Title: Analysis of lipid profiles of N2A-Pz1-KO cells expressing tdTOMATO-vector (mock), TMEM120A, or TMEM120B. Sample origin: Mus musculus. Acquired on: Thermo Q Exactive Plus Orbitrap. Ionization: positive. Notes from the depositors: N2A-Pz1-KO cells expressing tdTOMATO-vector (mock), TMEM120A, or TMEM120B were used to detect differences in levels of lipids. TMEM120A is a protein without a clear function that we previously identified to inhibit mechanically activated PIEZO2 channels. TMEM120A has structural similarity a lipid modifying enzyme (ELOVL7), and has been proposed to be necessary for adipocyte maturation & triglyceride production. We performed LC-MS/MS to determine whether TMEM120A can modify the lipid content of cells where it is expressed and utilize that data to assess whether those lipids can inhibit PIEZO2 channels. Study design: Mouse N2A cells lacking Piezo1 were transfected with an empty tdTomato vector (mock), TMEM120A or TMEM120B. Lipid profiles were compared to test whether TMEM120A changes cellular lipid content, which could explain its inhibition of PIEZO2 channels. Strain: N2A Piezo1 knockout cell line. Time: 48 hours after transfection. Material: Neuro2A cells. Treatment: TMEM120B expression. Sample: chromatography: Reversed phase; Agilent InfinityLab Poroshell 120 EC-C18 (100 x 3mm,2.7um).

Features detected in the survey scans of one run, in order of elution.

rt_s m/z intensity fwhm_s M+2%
1115 703.6354 1.3e5 11 16
1115 908.8912 9.3e4 13 -
1115 724.6957 3.1e5 11 14
1115 729.6510 1.1e5 11 -
1115 911.8392 9.0e4 12 -
1117 1014.9411 4.0e5 15 -
1117 932.8995 2.4e5 14 -
1117 994.8842 1.9e5 14 -
1117 970.9148 9.0e4 21 -
1117 698.6802 9.4e4 11 -
1126 899.8391 7.4e5 12 20
1127 950.9097 9.1e4 15 -
1127 537.5237 1.8e5 12 -
1127 965.9650 1.7e5 11 -
1128 593.5862 1.7e5 14 -
1128 565.5549 2.7e5 12 9
1128 927.8611 2.3e5 14 -
1128 978.9775 1.9e5 10 -
1128 877.8576 1.8e5 12 26
1129 964.9616 2.4e5 12 -
1129 621.6174 1.4e5 12 -
1129 923.9112 2.9e5 13 -
1129 976.9254 1.4e5 12 -
1129 1002.9413 8.6e4 15 -
1130 903.8729 1.9e5 12 24
1130 563.5392 9.8e4 13 -
1130 948.9242 6.6e5 14 15
1130 990.9773 3.2e5 12 26
1130 1004.9932 2.4e5 13 26
1131 647.6329 8.2e4 12 -
1132 591.5705 1.1e5 13 -
1132 1031.0088 9.6e4 13 -
1132 619.6016 8.4e4 14 -
1133 951.8701 4.7e5 15 22
1134 974.9455 1.8e5 16 -
1134 1016.9930 1.2e5 15 33
1136 975.9497 1.3e5 13 -
1137 972.9307 3.4e5 16 -
1139 977.8865 8.4e4 16 -
1142 964.9258 7.9e5 12 -
1143 969.8811 1.5e5 12 26
1144 908.8998 1.3e5 13 25
1144 965.9292 5.3e5 12 -
1145 935.9188 1.5e5 14 -
1145 1019.9736 9.3e4 13 -
1146 995.8967 2.7e5 12 26
1147 934.9155 2.3e5 14 -
1149 1016.9571 7.8e5 14 29
1149 1022.9161 1.0e5 14 -
1149 307.0991 9.5e4 263 -
1149 960.9310 1.1e5 14 -
1150 1021.9125 1.5e5 15 -
1153 757.6825 2.8e5 11 -
1153 1042.9730 1.7e5 17 -
1153 752.7273 7.3e5 11 16
1154 780.7589 9.4e4 11 19
1162 925.9254 9.4e4 11 -
1163 927.8706 4.7e5 12 21
1163 992.9932 1.3e5 11 28
1163 905.8890 1.0e5 10 22
1163 1007.0091 9.5e4 11 32
1164 565.5551 1.0e5 12 -
1165 1033.0247 1.1e5 13 -
1166 953.8860 5.9e5 14 25
1166 977.9650 1.5e5 15 -
1167 1019.0089 1.5e5 13 34
1167 1002.9772 8.6e4 16 -
1167 931.9046 8.3e4 13 30
1168 1034.0281 8.9e4 13 -
1169 979.9017 2.6e5 15 27
1175 1000.9623 1.4e5 17 -
1181 992.9575 2.3e5 12 27
1183 1019.9765 4.6e5 13 -
1183 962.9469 1.0e5 16 -
1184 1018.9731 6.2e5 13 -
1184 1020.9798 1.7e5 13 -
1185 1023.9283 1.5e5 12 25
1186 1049.9441 1.0e5 15 -
1187 1044.9888 4.4e5 16 30
1189 1163.0521 9.3e4 13 -
1192 1071.0044 1.2e5 17 -
1194 1072.0078 8.7e4 18 -
1194 785.7140 1.3e5 12 18
1195 780.7587 2.9e5 12 16
1196 759.6984 1.2e5 11 17
1198 754.7431 1.2e5 10 17
1205 950.9471 6.8e5 12 25
1205 955.9023 2.0e5 12 -
1206 978.9695 2.5e5 14 -
1207 981.9179 2.6e5 15 -
1208 1002.9783 3.6e5 16 35
1209 1007.9336 1.1e5 15 -
1226 1051.9597 1.0e5 13 -
1227 1047.0045 3.9e5 14 30
1228 1075.0271 1.3e5 15 -
1230 1073.0200 4.2e5 15 -
1230 1077.9753 1.1e5 15 -
1234 1099.0358 1.5e5 17 44
1234 1191.0833 1.0e5 15 -
1241 375.1563 1.8e5 265 -
1245 369.3513 5.4e5 13 -
1250 1009.9492 1.0e5 16 -
1250 978.9783 1.8e5 13 26
1252 1004.9940 3.5e5 16 28
1255 1031.0096 1.4e5 17 36
1273 413.2658 8.5e4 239 -
1274 1075.0358 2.5e5 15 32
1277 1101.0514 3.0e5 15 -
1278 1102.0548 2.4e5 15 14
1283 1127.0671 1.1e5 18 45
1289 360.3233 2.8e5 249 -
1302 1033.0252 1.4e5 16 29
1302 369.3513 2.6e5 14 -
1325 516.2087 2.4e5 19 10
1326 331.2087 8.1e4 236 -
1330 365.1357 1.5e5 172 -
1331 383.2036 5.0e5 228 2
1331 337.1044 1.6e5 149 -
1331 360.1501 1.2e5 16 -
1332 365.1057 1.4e5 14 -
1333 399.1781 1.2e5 13 -
1334 597.0112 9.2e4 8 -
1334 433.0049 3.8e5 9 -
1335 515.0082 2.3e5 9 -
1335 351.0016 5.0e5 9 -
1337 874.6540 1.9e5 16 16
1337 846.6227 1.5e5 15 16
1337 329.0071 1.4e5 20 16
1337 812.5423 1.4e5 11 -
1337 818.5915 9.6e4 17 17
1339 353.2224 8.2e4 15 -
1342 790.5599 4.2e5 17 12
1342 836.5444 8.5e4 17 -
1343 762.5287 9.6e4 18 11
1343 838.5602 8.6e4 17 -
1353 404.9933 1.0e5 26 -
1357 301.0445 1.3e5 23 17
1358 322.9901 1.9e5 26 -
1358 361.1020 9.6e4 23 -
1360 319.0551 1.2e5 26 16
1362 496.9571 1.6e5 33 -
1363 377.0796 8.0e4 12 -
1367 414.9537 1.3e5 31 -
1369 316.9970 8.2e4 84 -
